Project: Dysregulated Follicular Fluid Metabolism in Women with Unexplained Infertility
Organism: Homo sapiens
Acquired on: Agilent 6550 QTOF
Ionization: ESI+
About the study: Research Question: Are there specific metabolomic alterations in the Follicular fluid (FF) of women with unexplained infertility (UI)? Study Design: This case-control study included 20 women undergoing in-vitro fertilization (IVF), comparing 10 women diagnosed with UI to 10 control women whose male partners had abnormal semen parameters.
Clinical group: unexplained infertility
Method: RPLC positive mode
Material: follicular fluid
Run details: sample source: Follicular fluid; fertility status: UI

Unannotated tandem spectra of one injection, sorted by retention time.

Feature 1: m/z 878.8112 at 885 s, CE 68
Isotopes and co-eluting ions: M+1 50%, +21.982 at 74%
107.0512	100
264.2645	88
729.6132	76
239.2304	73
124.1234	68
186.1129	59
439.1696	58
726.6979	51
483.0250	40
268.7723	40
109.1037	34
149.1291	34
361.2120	34
265.2703	32
162.9463	28
104.1074	27
254.8172	25
254.7999	24
493.2587	22
412.7012	20
528.3274	19
511.7210	18

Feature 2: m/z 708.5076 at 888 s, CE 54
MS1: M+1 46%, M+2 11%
439.1991	100
495.2605	87
383.1378	38
327.0748	36
551.3203	16
274.9606	9
141.1014	7
307.1051	7
379.8334	7
145.0152	6
264.2701	6
330.1143	5
233.1867	5
365.0945	4
300.7393	4
348.1331	4
439.1404	4
260.0547	4
327.2227	4
501.3433	3
312.7765	3
320.3233	3

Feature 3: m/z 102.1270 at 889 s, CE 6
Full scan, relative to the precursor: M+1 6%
102.1266	100

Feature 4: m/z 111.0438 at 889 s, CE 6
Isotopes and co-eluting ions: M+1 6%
111.0429	100
111.0807	5
110.0613	2
111.1099	1

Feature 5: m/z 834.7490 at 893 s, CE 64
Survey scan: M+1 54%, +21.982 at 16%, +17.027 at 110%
184.0712	100
116.9181	59
123.0777	52
237.1191	40
109.1001	36
234.1025	31
146.9819	29
111.0812	28
506.7049	27
659.6186	26
133.0975	26
119.0859	24
265.2644	24
173.1326	22
324.7327	22
459.0810	21
330.7538	20
401.1484	20
299.2643	20
426.6703	19
275.8772	18
255.2293	16

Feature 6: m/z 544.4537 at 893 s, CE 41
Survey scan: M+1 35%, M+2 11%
104.1063	100
184.0722	59
356.2201	27
417.7255	19
119.0470	19
280.2963	19
114.0884	16
448.2148	15
464.1094	15
255.2338	15
201.1772	14
228.1566	14
177.0921	14
134.0670	13
270.0832	13
306.7634	13
142.0475	13
123.1168	13
215.1541	13
176.0609	12
148.0166	12
121.0625	12

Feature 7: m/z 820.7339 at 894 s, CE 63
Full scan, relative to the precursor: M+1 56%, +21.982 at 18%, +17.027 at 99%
184.0710	100
145.0974	87
146.9804	73
316.7758	62
486.5750	56
333.8337	51
196.8636	47
214.8272	40
289.1515	39
264.2701	37
113.0846	33
219.9428	33
456.2727	33
109.1073	32
402.0872	31
460.1354	28
462.8573	27
524.8063	27
685.3411	26
129.0531	24
284.1508	24
167.1281	24

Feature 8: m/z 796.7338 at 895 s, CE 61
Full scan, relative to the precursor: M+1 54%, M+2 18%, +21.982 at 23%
184.0717	100
219.1005	21
149.1291	18
130.1563	17
135.1140	16
131.0843	16
124.9973	15
107.0867	13
153.0155	12
131.1625	12
540.5884	12
185.0739	11
233.0750	10
793.5258	10
375.1983	10
111.0806	10
271.0732	9
179.1430	9
308.7552	8
237.1076	8
351.2800	7
221.9344	7

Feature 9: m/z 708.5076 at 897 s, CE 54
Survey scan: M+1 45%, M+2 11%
439.1989	100
495.2627	86
383.1387	55
327.0786	21
251.0399	15
316.7732	12
123.0789	12
307.1070	12
221.9656	8
363.1615	7
421.7291	7
107.0869	6
645.3829	6
183.0991	6
440.2043	6
494.7680	5
112.0738	5
551.6978	4
293.3057	4
234.8223	3
321.2091	3
650.6176	3

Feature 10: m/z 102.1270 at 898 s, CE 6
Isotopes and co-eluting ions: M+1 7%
102.1270	100
102.0906	1

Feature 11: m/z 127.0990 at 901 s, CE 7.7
109.0055	100
109.0273	11

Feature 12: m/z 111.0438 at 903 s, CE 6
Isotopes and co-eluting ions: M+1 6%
111.0436	100
111.0806	3
110.0584	1

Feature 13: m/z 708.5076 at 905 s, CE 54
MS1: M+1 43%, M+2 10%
495.2610	100
439.2006	51
383.1393	41
551.3222	9
437.1819	8
294.7750	7
175.1429	7
327.0778	7
109.0999	7
101.0586	7
184.0682	6
641.2931	5
181.1155	4
146.1035	4
129.0531	4
563.2350	3
307.1051	3
328.0737	3
214.1294	3
310.7586	3
607.3861	2
384.2634	2

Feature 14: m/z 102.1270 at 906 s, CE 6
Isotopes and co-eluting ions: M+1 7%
102.1271	100
102.1642	2
102.4602	1

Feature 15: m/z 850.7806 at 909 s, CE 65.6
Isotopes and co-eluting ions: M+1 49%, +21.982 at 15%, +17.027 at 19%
183.1001	100
155.1077	69
143.0717	66
169.0868	65
409.7492	59
141.0874	58
308.7565	56
185.1085	46
424.6517	43
184.0744	40
540.5700	36
497.9033	30
365.2741	30
366.7137	30
492.2306	28
292.7812	27
153.0631	27
149.1288	27
111.0805	22
310.3054	21
490.5628	19
489.2447	17

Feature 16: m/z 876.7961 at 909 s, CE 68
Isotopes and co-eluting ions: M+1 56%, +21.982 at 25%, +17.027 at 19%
235.1445	100
250.1571	76
145.0152	75
151.1089	71
121.1029	67
380.9487	52
512.2504	48
114.0916	43
105.0676	41
256.8107	40
491.2253	36
430.7743	35
136.1183	28
133.0861	23
175.1454	23
266.2951	22
426.6652	22
125.0626	21
402.2617	19
281.2986	19
264.2688	16
572.5291	12

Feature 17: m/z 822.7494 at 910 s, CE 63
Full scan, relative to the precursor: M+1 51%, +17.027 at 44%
121.0997	100
209.1131	97
184.0710	82
217.0844	80
180.9018	65
227.1740	65
203.1089	62
248.8039	60
145.0488	56
135.0805	56
213.1613	56
111.8940	56
146.9805	55
119.9958	51
114.1257	48
167.1251	45
657.3107	39
114.0920	39
111.0794	39
228.1198	38
598.5822	37
164.9307	34

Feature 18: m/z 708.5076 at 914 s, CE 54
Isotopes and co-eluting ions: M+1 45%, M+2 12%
495.2614	100
439.2005	87
383.1363	53
327.0737	18
184.0737	16
551.3147	12
117.0426	10
283.2599	9
251.0448	8
205.0845	8
350.1647	8
123.1143	8
532.9314	7
439.6865	5
328.7238	5
192.0466	5
383.2699	4
447.2962	4
237.0422	4
416.6520	4
278.2763	3
233.0697	3

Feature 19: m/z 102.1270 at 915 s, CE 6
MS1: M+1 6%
102.1270	100
102.0623	2
102.5729	1

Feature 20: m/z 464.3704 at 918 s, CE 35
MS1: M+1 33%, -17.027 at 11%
149.0224	100
140.9018	70
138.9078	67
157.1012	60
185.0426	44
144.0792	38
108.0875	37
197.0945	32
159.1145	30
215.0317	30
447.3008	28
145.0991	26
201.0981	26
130.0560	24
295.8102	23
101.0584	18
360.3058	18
165.0513	17
337.1690	17
272.1292	17
295.1637	16
105.0711	16

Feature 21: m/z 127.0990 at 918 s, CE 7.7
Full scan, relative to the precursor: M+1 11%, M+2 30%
127.0713	100
126.0444	36
126.0639	16

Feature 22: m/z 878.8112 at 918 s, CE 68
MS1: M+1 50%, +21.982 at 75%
304.7408	100
184.0711	78
758.2477	66
110.1052	65
143.1111	62
264.2654	58
142.9176	50
311.9701	45
123.1135	45
324.7264	39
654.9556	39
338.3402	34
164.0151	31
282.2760	30
364.7219	30
306.7625	26
535.7974	25
251.2498	24
240.2658	24
148.9333	24
209.1583	23
693.4722	22

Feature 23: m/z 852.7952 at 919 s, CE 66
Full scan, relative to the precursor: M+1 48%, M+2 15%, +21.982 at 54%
364.7270	100
136.1186	100
101.0689	99
110.1002	89
135.1134	87
295.2603	86
269.0414	71
256.8155	70
233.0804	67
119.0834	67
163.1139	66
256.2296	66
330.1708	63
260.8166	62
431.1155	61
591.2288	61
323.1656	59
245.1524	56
349.1862	56
546.4098	55
422.4222	48
170.1143	48

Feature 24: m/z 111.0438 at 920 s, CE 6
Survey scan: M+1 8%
111.0433	100
111.0791	12
111.1608	1
111.1026	1

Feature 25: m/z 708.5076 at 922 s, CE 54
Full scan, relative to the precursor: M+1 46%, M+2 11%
383.1368	100
439.1995	75
495.2628	65
327.0740	45
551.3252	15
233.0651	10
154.1160	9
138.9077	7
125.0416	6
534.2356	6
241.1449	5
293.2978	5
600.5462	5
136.0736	5
491.2434	4
363.1672	4
496.2642	3
573.2781	3
439.8413	3
560.2463	3
440.1116	3
370.1651	2

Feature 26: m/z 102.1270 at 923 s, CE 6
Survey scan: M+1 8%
102.1268	100

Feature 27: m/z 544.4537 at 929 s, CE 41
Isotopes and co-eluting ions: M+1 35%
104.1057	100
184.0705	75
542.2985	73
360.3085	68
379.3178	63
107.0839	60
196.1035	52
353.9551	51
196.8626	44
355.1848	44
310.3033	43
265.1937	42
269.2454	40
114.0887	40
277.1178	39
402.3073	39
166.0845	37
377.1707	37
233.0696	37
450.1647	35
366.0200	35
155.1423	35

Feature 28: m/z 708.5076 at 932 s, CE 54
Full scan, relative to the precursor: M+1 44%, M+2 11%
439.1995	100
495.2616	79
383.1376	59
327.0741	25
232.8299	14
205.0100	9
551.3275	9
495.1508	8
284.2695	8
150.0617	7
213.1461	7
346.2192	6
281.2997	6
233.1923	5
351.1245	4
537.1929	4
466.1448	4
249.1064	4
239.0884	4
314.7443	4
540.4424	3
358.1884	3

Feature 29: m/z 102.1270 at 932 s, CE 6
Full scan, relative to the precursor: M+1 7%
102.1270	100
102.0904	3

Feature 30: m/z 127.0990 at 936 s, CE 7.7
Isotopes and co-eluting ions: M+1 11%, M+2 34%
109.0019	100
112.0996	64

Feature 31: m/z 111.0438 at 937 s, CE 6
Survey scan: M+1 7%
111.0434	100
108.0803	1

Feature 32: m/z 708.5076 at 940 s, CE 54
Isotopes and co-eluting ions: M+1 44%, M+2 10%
439.1998	100
495.2620	96
383.1389	46
327.0763	13
361.0732	11
147.1161	10
185.0750	7
463.2395	7
147.0816	7
162.1339	7
131.0708	6
551.3143	6
594.1376	6
350.8167	6
137.1329	5
243.1716	5
530.4099	5
189.0042	5
310.3073	5
404.6786	5
312.2223	4
100.0770	4

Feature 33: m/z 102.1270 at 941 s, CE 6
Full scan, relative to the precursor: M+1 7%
102.1270	100

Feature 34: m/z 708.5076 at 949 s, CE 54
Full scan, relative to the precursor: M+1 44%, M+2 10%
439.1995	100
495.2596	74
383.1366	41
327.0775	26
251.0450	20
440.1927	8
135.0763	8
233.1867	7
551.3297	7
147.1157	6
296.2908	6
184.0708	5
355.0887	5
110.9888	4
380.6872	4
124.9986	4
374.7296	4
236.1262	4
307.1052	4
123.1173	4
171.1151	3
484.2041	3

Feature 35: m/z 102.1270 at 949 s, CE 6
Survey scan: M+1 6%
102.1270	100
101.9953	1

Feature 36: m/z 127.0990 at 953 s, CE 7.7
127.0722	100
126.1264	54
127.0237	42
126.0622	29
126.0912	11

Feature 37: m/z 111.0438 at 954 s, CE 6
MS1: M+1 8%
111.0436	100
111.0893	4
110.0687	4
111.2201	1

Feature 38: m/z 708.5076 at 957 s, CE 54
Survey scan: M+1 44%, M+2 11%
495.2621	100
439.2014	85
383.1367	66
327.0728	24
551.3221	14
203.1034	11
334.1630	5
307.1050	5
359.1559	5
149.0951	5
607.3983	4
354.7349	3
256.8196	3
589.4086	3
170.0416	2
383.6604	2
495.5817	2
328.2693	2
622.1502	2
616.4966	2
496.2681	2
255.2225	1

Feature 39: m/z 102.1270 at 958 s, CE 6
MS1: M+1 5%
102.1270	100

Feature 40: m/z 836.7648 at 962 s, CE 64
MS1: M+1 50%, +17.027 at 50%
184.0721	100
189.0398	64
158.9005	52
422.6807	49
339.2319	49
124.9986	46
123.0748	37
264.2645	31
578.5446	30
163.1104	29
162.0985	28
111.0807	28
162.0587	24
249.1117	24
106.0199	23
671.3893	19
253.0850	18
360.3058	18
193.0999	16
109.0970	15
186.1414	15
294.3087	14

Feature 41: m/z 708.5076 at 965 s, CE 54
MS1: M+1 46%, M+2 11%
439.2009	100
495.2607	70
383.1377	62
327.0759	19
551.3404	7
425.1251	6
157.0831	5
439.7885	4
440.0240	4
466.7565	4
251.0392	4
368.7104	4
424.4503	4
184.0755	4
307.1051	3
138.9076	3
400.9932	3
112.0452	3
103.0391	3
675.6062	3
495.7834	2
440.2066	2

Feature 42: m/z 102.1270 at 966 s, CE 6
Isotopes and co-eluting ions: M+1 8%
102.1267	100

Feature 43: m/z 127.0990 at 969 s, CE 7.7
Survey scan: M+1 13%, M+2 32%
111.0801	100
109.0637	68
109.0049	54
109.0128	18

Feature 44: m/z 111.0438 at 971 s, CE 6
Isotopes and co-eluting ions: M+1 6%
111.0434	100
111.0789	7
110.0405	2
110.0699	2

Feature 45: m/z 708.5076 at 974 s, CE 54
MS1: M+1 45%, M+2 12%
439.2012	100
495.2620	95
383.1379	64
310.7533	14
327.0753	12
663.3604	8
107.0473	7
133.0841	7
163.1156	7
124.9986	7
251.0450	6
310.0722	6
363.1674	6
184.0751	5
280.2553	5
121.0970	5
271.1647	4
706.5040	4
264.7798	4
185.0786	4
164.9281	4
307.1057	3

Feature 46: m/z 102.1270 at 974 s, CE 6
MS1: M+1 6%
102.1271	100
102.0907	2

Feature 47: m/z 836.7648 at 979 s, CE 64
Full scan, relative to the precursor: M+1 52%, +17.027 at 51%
184.0721	100
135.1141	36
586.5130	28
114.8896	23
106.0197	22
153.1269	22
576.2609	20
386.9702	17
107.0833	16
314.2864	16
124.9973	16
344.7267	16
236.1476	16
320.0684	15
124.0736	14
192.8433	14
294.7928	14
398.7285	13
322.3022	13
282.1767	12
250.2460	11
536.5715	10

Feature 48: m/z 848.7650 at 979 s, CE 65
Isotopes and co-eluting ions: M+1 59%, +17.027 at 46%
459.2380	100
115.1100	94
352.7505	90
109.0993	89
501.4695	79
785.4236	74
137.0589	71
290.7684	69
446.8001	66
310.7561	62
124.0737	61
111.1173	59
260.1143	57
290.7943	54
273.1470	53
264.2717	52
268.9734	50
157.0823	49
149.1331	45
221.0810	42
477.1950	40
272.1694	40

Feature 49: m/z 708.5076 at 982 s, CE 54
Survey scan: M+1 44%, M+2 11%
439.1996	100
495.2627	61
383.1351	43
551.3220	17
327.0760	17
251.0399	9
249.1781	8
307.1106	6
396.6587	6
147.1155	6
270.8744	5
215.1234	4
607.3846	4
487.5669	3
125.1311	3
329.7595	3
161.1358	3
497.0667	2
257.2298	2
137.0952	2
439.8340	2
383.8963	2

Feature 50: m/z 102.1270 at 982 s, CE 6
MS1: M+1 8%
102.1268	100
102.0901	2
102.3509	2
102.5341	1
102.3203	1

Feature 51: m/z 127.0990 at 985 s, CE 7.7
127.0712	100
126.1226	34

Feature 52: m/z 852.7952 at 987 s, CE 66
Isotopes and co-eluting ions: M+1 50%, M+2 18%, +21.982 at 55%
306.7579	100
184.0709	77
398.6625	74
121.1012	66
115.0729	64
539.3179	47
316.7927	46
125.0019	44
173.1299	41
111.1136	40
171.1003	38
235.0945	35
349.2338	35
496.6525	34
449.7437	33
462.3854	29
186.0892	28
109.8945	24
190.0628	24
333.0590	20
388.8044	20
443.7209	19

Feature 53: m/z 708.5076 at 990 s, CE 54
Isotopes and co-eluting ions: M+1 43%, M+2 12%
495.2631	100
383.1382	75
439.2010	70
327.0736	54
298.8123	6
363.1682	6
550.2122	5
152.1085	5
562.5813	5
331.2105	5
171.1163	4
111.0779	3
152.0864	3
551.3224	3
324.1430	3
496.2952	3
312.8013	3
418.6587	2
650.4136	2
495.4964	2
530.1249	2
251.0447	2

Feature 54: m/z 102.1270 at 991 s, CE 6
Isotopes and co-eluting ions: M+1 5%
102.1267	100
101.0584	1

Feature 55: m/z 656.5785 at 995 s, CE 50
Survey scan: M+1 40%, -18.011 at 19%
308.2925	100
282.2715	66
114.0520	65
310.3087	49
151.0751	46
107.0833	41
311.3122	39
126.0961	38
310.1852	38
173.1343	37
376.2861	36
111.0769	35
254.8666	30
286.0449	28
137.0912	26
135.0761	25
310.7227	25
443.2517	23
409.1572	22
245.0933	22
605.4037	21
221.1466	19

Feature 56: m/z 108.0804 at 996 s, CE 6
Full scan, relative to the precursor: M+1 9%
108.0800	100
106.0622	1

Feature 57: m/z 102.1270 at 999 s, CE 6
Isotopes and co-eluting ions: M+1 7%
102.1268	100
102.0905	2

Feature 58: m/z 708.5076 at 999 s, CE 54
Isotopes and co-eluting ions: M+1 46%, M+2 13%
439.1992	100
495.2623	99
383.1357	74
327.0758	26
251.0403	19
307.1057	17
114.0889	17
551.3216	16
196.0679	12
585.4865	10
405.7561	10
172.0378	9
115.0763	8
385.2042	7
184.0711	7
358.7805	6
489.1451	6
302.7387	6
418.6580	6
607.3841	4
440.1632	4
384.1352	4

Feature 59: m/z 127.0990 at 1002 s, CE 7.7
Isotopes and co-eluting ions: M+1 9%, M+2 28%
109.0045	100
113.0472	63
112.0986	53
109.0356	27
112.0480	8

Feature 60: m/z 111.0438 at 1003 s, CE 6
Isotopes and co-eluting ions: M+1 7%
111.0437	100
111.0803	8
110.0583	4
110.2160	1

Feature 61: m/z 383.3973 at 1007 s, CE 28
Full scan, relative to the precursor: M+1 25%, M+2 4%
107.0868	100
341.6938	80
282.1531	56
191.1398	50
233.0676	42
203.0582	41
288.0747	40
292.0009	37
100.1087	36
169.0846	35
319.2113	34
353.1166	33
350.2560	31
123.1175	29
242.0875	28
261.0585	28
148.9322	26
121.0305	25
128.1136	22
201.0940	15
148.0675	15
248.2439	15

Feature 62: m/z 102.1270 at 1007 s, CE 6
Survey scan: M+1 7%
102.1269	100
102.0904	4
102.0446	1

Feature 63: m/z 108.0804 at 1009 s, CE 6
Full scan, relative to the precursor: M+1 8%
108.0805	100
107.0724	6
107.9364	2
108.0554	2
107.0473	2
